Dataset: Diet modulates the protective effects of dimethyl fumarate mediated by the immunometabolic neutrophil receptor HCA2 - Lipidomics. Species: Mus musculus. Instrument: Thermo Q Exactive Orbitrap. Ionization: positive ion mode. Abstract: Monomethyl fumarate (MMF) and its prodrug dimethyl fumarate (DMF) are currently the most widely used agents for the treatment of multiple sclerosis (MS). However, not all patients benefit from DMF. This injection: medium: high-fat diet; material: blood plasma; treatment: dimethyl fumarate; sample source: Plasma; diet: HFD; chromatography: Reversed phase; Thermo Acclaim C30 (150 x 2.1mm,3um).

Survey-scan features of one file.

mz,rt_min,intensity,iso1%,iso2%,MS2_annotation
904.590,9.64,1.9e8,54,19,
746.569,9.64,5.3e7,50,11,
818.603,9.64,3.5e7,48,-,
1774.118,9.64,3.2e7,106,72,
1587.206,9.64,2.0e7,101,52,
909.544,9.64,1.1e7,56,20,
834.599,9.71,9.0e8,53,16,C48H84NO8P [M+H]+
766.574,9.71,2.7e8,49,-,C44H81NO7P+
1642.175,9.71,8.1e7,98,66,
1574.150,9.71,2.8e7,94,71,
742.538,9.71,2.0e7,50,11,C41H77NO8P+
1668.193,9.71,2.0e7,101,57,
1600.166,9.71,1.6e7,98,57,
748.528,9.71,1.4e7,44,-,
1721.154,9.71,1.3e7,107,61,
1551.151,9.71,1.2e7,58,-,
1580.161,9.77,1.3e7,88,54,
1604.156,9.77,1.2e7,95,-,
796.585,9.82,3.8e8,51,14,C45H83NO8P+
856.582,9.82,2.4e7,57,-,
807.637,9.88,2.3e8,50,14,
603.535,9.88,3.7e7,49,11,
822.600,9.88,3.1e7,-,-,
829.619,9.88,2.6e7,51,14,C47H87N2NaO6P+
818.566,9.88,2.6e7,49,-,C45H82NO8P [M+Na]+
880.590,9.88,1.4e7,50,44,
663.454,9.98,6.2e8,46,12,Tris(2;4-di-tert-butylphenyl)phosphate; C42H63O4P [M+H]+
1342.928,9.98,2.1e8,94,45,
607.391,9.98,1.0e8,43,10,
680.480,9.98,9.2e7,45,12,
685.435,9.98,6.3e7,45,11,
1347.882,9.98,4.4e7,97,49,
766.539,9.98,4.0e7,47,-,C43H77NO8P+
551.328,9.98,3.4e7,36,7,
708.511,9.98,2.3e7,42,-,
495.266,9.98,1.7e7,30,-,
1325.901,9.98,1.6e7,-,-,
711.566,9.98,1.2e7,51,11,
723.510,9.98,1.1e7,-,-,
860.616,10.03,5.5e7,56,-,
768.591,10.08,4.7e8,49,13,C44H83NO7P+
742.575,10.08,9.1e7,48,-,C42H80NO7P [M+H]+
790.572,10.08,3.9e7,48,-,
772.585,10.13,4.0e8,49,12,C43H82NO8P [M+H]+
794.570,10.13,3.1e7,51,-,
799.603,10.13,1.9e7,28,-,
718.575,10.13,1.1e7,48,14,C40H81NO7P+
810.600,10.20,6.3e8,51,15,C46H84NO8P [M+H]+
794.606,10.20,4.3e8,52,14,
832.583,10.20,6.1e7,52,-,C46H84NO8P [M+Na]+
816.587,10.20,4.2e7,52,-,
724.528,10.20,2.7e7,50,14,C41H75NO7P+
1604.197,10.20,1.6e7,97,55,
1582.181,10.20,1.5e7,91,51,
1578.184,10.20,1.4e7,99,-,
1620.192,10.20,1.2e7,104,55,
856.581,10.32,8.7e7,56,21,
1644.194,10.32,1.7e7,104,62,
1628.197,10.32,1.0e7,92,58,
834.601,10.36,1.5e9,54,21,
1668.193,10.36,4.6e7,110,68,
1590.142,10.36,1.2e7,111,76,
862.629,10.36,1.2e7,46,16,
734.570,10.43,9.8e8,45,12,
744.590,10.43,1.1e8,45,13,
731.607,10.43,9.2e7,43,12,C41H84N2O6P+
756.551,10.43,4.1e7,45,-,
1568.161,10.43,4.0e7,96,-,
792.589,10.43,3.0e7,51,-,
820.621,10.43,2.9e7,59,-,
771.607,10.43,2.6e7,-,-,
1469.134,10.43,1.8e7,-,-,
629.550,10.43,1.1e7,39,-,
1494.146,10.50,8.0e7,85,43,
1594.176,10.50,4.8e7,102,-,
627.535,10.50,1.6e7,45,-,
1516.127,10.50,1.1e7,109,77,
822.599,10.56,4.3e7,56,17,
760.513,10.56,3.4e7,39,-,
760.528,10.56,2.5e7,-,-,
658.540,10.56,1.3e7,-,-,
760.493,10.56,1.3e7,-,-,
1532.157,10.56,1.2e7,37,-,
760.585,10.62,5.0e9,47,12,PC 34:1; C42H82NO8P [M+H]+
1520.163,10.62,5.3e8,93,47,
782.566,10.62,1.0e8,47,-,C42H82NNaO8P+
1542.143,10.62,5.6e7,106,53,
2302.724,10.62,3.4e7,79,39,
2303.224,10.62,2.4e7,-,-,
1542.646,10.62,1.5e7,-,-,
2301.721,10.62,1.3e7,-,-,
1546.177,10.67,9.7e7,90,45,
2315.734,10.67,1.3e7,-,-,
786.600,10.71,1.0e9,48,13,C44H85NO8P+
1592.157,10.71,1.9e7,123,-,
783.637,10.71,1.5e7,47,-,C45H87N2O6P [M+H]+
1570.177,10.78,1.8e8,94,59,
836.614,10.78,1.3e8,50,17,
795.610,10.78,1.8e7,-,-,
684.204,10.78,1.5e7,58,49,
2405.782,10.78,1.1e7,-,-,
810.601,10.84,6.8e9,51,15,C46H84NO8P [M+H]+
1620.195,10.84,8.4e8,104,56,
1646.206,10.84,2.7e7,83,43,
2429.783,10.84,2.1e7,177,-,
2441.777,10.84,1.8e7,79,36,
2430.285,10.84,1.2e7,296,-,
820.619,10.89,2.5e7,54,-,
2036.481,10.89,1.5e7,132,-,
2441.277,10.89,1.4e7,129,72,
2451.767,10.89,1.3e7,149,-,
832.581,10.95,1.0e8,50,-,C46H84NO8P [M+Na]+
1642.174,10.95,4.3e7,130,74,
1631.187,10.95,1.1e7,145,-,
1618.176,11.00,1.5e7,95,-,
1596.191,11.05,2.1e8,96,62,
809.653,11.05,2.5e7,-,-,
2393.275,11.05,1.6e7,-,-,
1546.178,11.09,1.4e7,97,-,
786.602,11.15,7.5e9,49,13,C44H85NO8P+
1572.195,11.15,1.0e9,98,52,
2357.788,11.15,1.8e7,-,-,
2358.286,11.15,1.6e7,292,-,
1964.992,11.15,1.1e7,171,-,
786.541,11.22,2.8e7,55,24,
2379.771,11.22,1.8e7,152,-,
1594.676,11.27,1.7e7,87,-,
768.556,11.33,6.0e7,51,11,
1594.176,11.33,5.2e7,121,-,
1554.147,11.33,3.6e7,101,47,
627.535,11.33,2.2e7,42,8,
1201.381,11.33,1.3e7,151,-,
808.582,11.38,1.3e8,49,-,
876.570,11.49,1.9e7,50,15,
832.582,11.49,1.3e7,53,-,C46H84NO8P [M+Na]+
818.603,11.53,1.2e7,-,-,PC O-40:7; C48H84NO7P [M+H]+
796.621,11.58,7.9e7,50,15,
824.616,11.58,1.7e7,53,-,
718.575,11.58,1.4e7,46,-,C40H80NO7P [M+H]+
748.586,11.58,1.2e7,44,-,C41H82NO8P [M+H]+
835.668,11.58,1.1e7,-,-,
822.637,11.64,5.7e7,55,9,C48H88NO7P [M+H]+
862.631,11.64,3.3e7,55,-,PC 42:6; C50H88NO8P [M+H]+
744.554,11.64,2.4e7,48,13,
603.534,11.64,1.3e7,37,-,
836.617,11.70,1.8e9,53,16,
858.597,11.70,1.0e8,58,17,
1672.223,11.70,7.8e7,97,55,
774.601,11.70,7.5e7,49,13,
1694.207,11.70,2.4e7,116,67,
1622.210,11.70,1.9e7,111,77,
744.590,11.70,1.7e7,43,-,
812.617,11.77,6.6e8,52,14,C46H86NO8P [M+H]+
1648.225,11.77,4.6e7,99,55,
820.622,11.77,2.0e7,54,-,PC O-40:6; C48H86NO7P [M+H]+
1670.207,11.77,1.8e7,108,-,
776.560,11.81,1.9e7,52,16,
834.599,11.87,4.3e7,54,-,
926.586,11.87,1.0e7,54,23,
720.591,11.92,6.0e7,45,11,
794.607,11.92,3.8e7,52,-,C46H84NO7P [M+H]+
746.607,11.96,1.7e8,47,12,
768.589,12.01,2.7e7,46,-,
824.617,12.07,6.2e7,54,16,C47H86NO8P [M+H]+
846.598,12.07,1.1e7,51,-,C47H86NNaO8P+
772.622,12.24,1.6e7,50,10,PC O-36:2; C44H86NO7P [M+H]+
778.576,12.24,1.3e7,50,13,C45H81NO7P+
665.512,12.30,3.2e7,46,11,
822.637,12.30,1.4e7,53,-,
838.632,12.40,2.5e8,54,16,
800.617,12.40,1.2e8,50,14,C45H86NO8P [M+H]+
796.622,12.40,1.1e8,50,13,
860.613,12.40,4.5e7,53,16,
1482.905,12.40,3.6e7,85,40,
752.560,12.40,3.2e7,47,12,
818.604,12.40,2.1e7,55,-,
822.599,12.40,2.0e7,53,-,C45H86NNaO8P+
1499.932,12.40,1.7e7,85,39,
1504.886,12.40,1.6e7,87,40,
758.223,12.52,7.8e7,72,59,
785.654,12.65,2.8e7,49,12,C45H90N2O6P+
848.653,12.65,1.4e7,57,14,PC O-42:6; C50H90NO7P [M+H]+
1456.891,12.70,3.5e7,78,36,
1478.872,12.70,1.5e7,82,38,
1473.917,12.70,1.5e7,83,37,
762.602,12.75,2.2e8,46,12,
784.584,12.75,4.1e7,47,-,
759.639,12.75,2.6e7,46,12,C43H87N2O6P [M+H]+
615.496,12.75,2.0e7,42,9,
772.622,12.80,4.4e7,50,12,C44H87NO7P+
641.512,12.80,1.4e7,41,-,
810.598,12.85,1.6e8,50,-,C44H86NNaO8P+
1429.120,12.85,1.6e7,98,49,
754.575,12.85,1.5e7,52,15,
636.556,12.85,1.4e7,44,-,
601.519,12.85,1.3e7,46,9,
788.617,12.91,1.4e9,48,14,C44H86NO8P [M+H]+
1576.225,12.91,5.7e7,95,51,
1598.206,12.91,3.7e7,92,48,
811.667,12.98,2.6e8,53,14,C47H92N2O6P+
833.650,12.98,4.1e7,52,15,C47H91N2O6P [M+Na]+
1621.261,12.98,1.4e7,112,59,
878.586,13.02,1.9e7,46,14,
864.648,13.12,1.2e7,54,17,PC 42:5; C50H90NO8P [M+H]+
814.632,13.27,9.0e7,50,15,C46H88NO8P [M+H]+
838.631,13.27,4.5e7,50,20,
836.614,13.27,2.2e7,52,-,
822.637,13.27,1.5e7,55,-,
785.655,13.30,5.9e7,49,13,C45H89N2O6P [M+H]+
610.540,13.30,5.7e7,40,8,
807.636,13.30,1.7e7,50,13,C45H89N2NaO6P+
1198.092,13.30,1.6e7,72,30,
570.548,13.30,1.4e7,39,8,
799.671,13.85,2.3e7,51,14,SM 41:2;O2; C46H91N2O6P [M+H]+
1470.908,13.85,1.1e7,81,37,
832.241,14.28,2.9e7,80,71,
553.458,14.41,5.3e7,40,8,
548.503,14.45,3.1e8,39,8,
475.414,14.45,6.5e7,34,6,
419.351,14.45,2.9e7,29,5,C27H47O3+
799.668,14.50,2.4e7,48,13,C46H92N2O6P+
617.511,14.55,1.4e7,41,9,
643.527,14.65,2.4e7,44,-,
780.589,14.74,1.3e7,49,-,C45H83NO7P+
824.650,14.78,4.7e7,54,22,C48H91NO7P+
903.652,14.78,1.5e7,50,13,
813.683,14.83,8.6e8,52,15,SM 42:2;O2; C47H93N2O6P [M+H]+
835.664,14.83,1.9e8,52,14,C47H93N2NaO6P+
1648.340,14.83,3.9e7,112,56,
1626.359,14.83,1.6e7,107,60,
876.682,14.83,1.3e7,55,16,
1484.917,14.87,3.3e7,83,40,
1501.944,14.87,1.7e7,89,37,
1506.898,14.87,1.1e7,88,42,
772.273,14.98,1.2e7,79,58,
790.631,15.03,4.3e7,49,13,PC 36:0; C44H88NO8P [M+H]+
816.646,15.03,1.8e7,50,17,PC 38:1; C46H90NO8P [M+H]+
787.669,15.07,2.6e8,50,14,
809.650,15.07,7.8e7,51,14,
800.652,15.12,1.8e7,50,13,
782.606,15.12,1.7e7,50,13,
832.663,15.25,2.2e7,56,16,
806.649,15.42,2.3e7,51,14,
813.686,15.51,5.7e7,53,22,C47H93N2O6P [M+H]+
835.667,15.51,1.5e7,54,21,C47H93N2NaO6P+
647.460,15.64,3.0e7,47,11,
801.686,16.02,9.7e7,52,14,
823.666,16.02,2.8e7,54,13,
670.611,16.50,2.3e7,48,12,
630.618,16.50,1.0e7,46,12,Cer 42:2;O2; C42H81NO3 [M+H-H2O]+
644.594,16.68,1.3e7,43,11,
815.699,16.76,3.3e8,53,14,C47H96N2O6P+
837.679,16.76,1.0e8,53,15,
905.668,16.76,1.3e7,58,15,
834.678,16.92,2.1e7,53,17,
658.612,17.38,1.0e7,47,11,
672.625,17.98,3.6e7,47,11,
632.633,17.98,1.9e7,48,11,
812.654,18.36,3.7e7,61,18,
817.609,18.40,5.7e7,59,17,
795.628,18.40,3.0e7,60,19,
890.724,18.58,1.3e7,64,21,
895.679,18.58,1.2e7,64,20,
942.753,18.90,2.8e7,68,24,C61H96O6 [M+NH4]+
947.707,18.90,1.8e7,68,23,
866.721,18.90,1.8e7,63,20,TG 52:7; C55H92O6 [M+NH4]+
992.768,18.90,1.5e7,72,27,TG 62:14; C65H98O6 [M+NH4]+
871.677,18.90,1.2e7,61,19,C55H92NaO6+
997.723,18.90,1.0e7,74,25,C65H98NaO6+
897.692,18.97,1.3e7,62,22,
816.706,18.97,1.2e7,55,17,
918.753,19.17,1.6e8,64,23,
968.768,19.17,1.2e8,70,25,TG 60:12; C63H98O6 [M+NH4]+
923.708,19.17,6.9e7,66,24,
973.723,19.17,5.1e7,70,26,C63H98O6 [M+Na]+
892.737,19.28,2.5e7,64,-,TG 54:8; C57H94O6 [M+NH4]+
873.692,19.28,2.2e7,60,-,
965.695,19.40,2.0e7,73,27,
986.788,19.40,1.2e7,55,22,
944.768,19.42,2.3e9,67,24,C61H102NO6+
949.722,19.42,2.8e8,69,23,
623.501,19.42,4.8e7,44,11,
994.782,19.42,4.7e7,70,-,
1876.454,19.42,4.5e7,134,96,
1871.500,19.42,2.4e7,158,105,
928.746,19.42,1.6e7,33,11,
1826.440,19.50,1.2e7,130,-,
894.753,19.54,3.1e8,64,21,
868.737,19.54,1.0e8,61,-,
899.707,19.54,8.4e7,64,21,
842.721,19.54,2.7e7,58,-,TG 50:5; C53H92O6 [M+NH4]+
873.692,19.54,2.6e7,63,-,
920.769,19.65,1.1e9,65,23,
970.784,19.65,5.5e8,70,25,
925.723,19.65,1.8e8,66,23,
975.738,19.65,7.9e7,72,26,
818.721,19.65,5.1e7,55,16,
1828.455,19.65,2.0e7,134,94,
903.742,19.65,2.0e7,58,-,
1879.475,19.65,1.4e7,78,36,
792.705,19.65,1.3e7,47,16,
941.697,19.65,1.2e7,67,31,
844.737,19.73,2.4e8,59,17,TG 50:4; C53H94O6 [M+NH4]+
849.692,19.73,4.8e7,61,19,C53H94NaO6+
547.471,19.73,1.3e7,37,10,
870.753,19.78,5.9e8,60,19,
875.708,19.78,1.1e8,65,21,
573.486,19.78,3.3e7,42,-,
1728.425,19.78,1.4e7,107,66,
1778.439,19.78,1.2e7,119,-,
853.727,19.78,1.2e7,52,-,
901.723,19.87,1.6e8,64,-,
599.502,19.87,7.3e7,42,10,
996.799,19.87,4.7e7,71,-,TG 62:12; C65H102O6 [M+NH4]+
879.742,19.87,2.3e7,-,-,
1754.439,19.87,1.6e7,102,-,
1776.506,19.87,1.3e7,57,-,
882.753,19.87,1.2e7,52,-,
908.767,19.92,1.3e7,61,-,
1831.477,19.96,1.9e7,-,-,
930.755,19.96,1.1e7,-,-,
946.784,20.01,1.4e9,66,-,
951.738,20.01,1.6e8,68,25,
625.518,20.01,2.9e7,43,9,C41H69O4+
1880.487,20.01,1.4e7,128,101,
1804.456,20.01,1.1e7,149,-,
967.713,20.01,1.1e7,63,42,
998.815,20.10,6.0e7,74,27,
858.753,20.10,2.7e7,66,19,TG 51:4; C54H96O6 [M+NH4]+
884.769,20.10,2.4e7,64,-,
1003.770,20.10,1.1e7,75,-,
922.785,20.19,2.0e9,65,-,
896.770,20.19,1.6e9,65,-,
972.800,20.19,3.4e8,68,-,
927.739,20.19,1.7e8,68,21,
1806.472,20.19,3.7e7,126,88,
623.502,20.19,3.3e7,48,-,
1801.519,20.19,3.2e7,120,85,
977.754,20.19,3.1e7,70,-,
905.758,20.19,2.5e7,71,-,C59H100O6 [M+H]+
880.745,20.19,2.4e7,-,-,
1781.460,20.19,2.4e7,85,73,
1832.487,20.19,2.3e7,142,84,
1827.534,20.19,2.0e7,132,86,
1775.506,20.19,1.5e7,145,-,
846.754,20.27,8.2e8,60,19,
820.738,20.27,9.7e7,51,15,TG 48:2; C51H94O6 [M+NH4]+
851.709,20.27,8.4e7,58,18,
549.487,20.27,3.3e7,40,-,C35H66O5 [M+H-H2O]+
1757.462,20.27,2.7e7,-,-,
1751.505,20.27,1.8e7,141,-,
547.471,20.27,1.8e7,39,-,
1680.428,20.27,1.4e7,116,-,
1024.831,20.27,1.1e7,68,-,C67H110NO6+
1725.490,20.27,1.1e7,116,-,
573.487,20.32,6.1e7,45,-,
1701.489,20.32,2.3e7,116,73,
1706.443,20.32,2.0e7,115,68,
1777.517,20.32,1.8e7,115,-,
872.770,20.37,3.5e9,61,20,
898.784,20.37,2.4e9,64,21,
948.800,20.37,4.6e8,70,-,
575.503,20.37,2.4e8,42,8,C37H67O4+
599.503,20.37,1.9e8,43,-,
601.518,20.37,1.6e8,42,9,
903.739,20.37,1.3e8,60,-,
1753.519,20.37,8.8e7,123,69,
855.743,20.37,8.6e7,55,18,
1727.504,20.37,8.2e7,134,85,
1758.473,20.37,5.7e7,110,77,
1732.458,20.37,5.1e7,133,73,
881.758,20.37,4.1e7,57,-,
1779.532,20.37,3.9e7,101,-,
1804.539,20.37,2.3e7,-,-,
954.758,20.37,2.1e7,-,-,
1809.490,20.37,1.5e7,-,-,
877.724,20.41,1.9e8,59,19,
974.812,20.41,1.1e8,73,-,
1784.487,20.41,2.4e7,94,62,
910.783,20.46,2.0e7,54,-,C58H104NO6+
1000.831,20.51,4.8e7,70,25,
860.770,20.55,6.6e7,61,18,TG 51:3; C54H98O6 [M+NH4]+
955.770,20.55,3.7e7,66,26,C61H104O6 [M+Na]+
924.800,20.59,1.2e9,66,-,TG 56:6; C59H102O6 [M+NH4]+
950.815,20.59,3.0e8,68,-,TG 58:7; C61H104O6 [M+NH4]+
929.755,20.59,1.3e8,67,23,C59H102NaO6+
886.785,20.59,4.6e7,62,20,TG 53:4; C56H100O6 [M+NH4]+
625.518,20.59,2.4e7,49,-,
1810.502,20.59,2.4e7,147,88,
1805.546,20.59,1.9e7,128,80,
1836.518,20.59,1.6e7,140,85,
1831.564,20.59,1.2e7,127,85,
908.776,20.59,1.2e7,36,-,
928.812,20.59,1.1e7,-,-,
976.830,20.63,7.4e7,66,-,
1741.518,20.63,2.1e7,112,-,
912.799,20.63,1.2e7,-,-,
829.798,20.68,1.4e9,56,16,
570.546,20.68,2.7e8,39,9,
834.752,20.68,1.3e8,55,15,
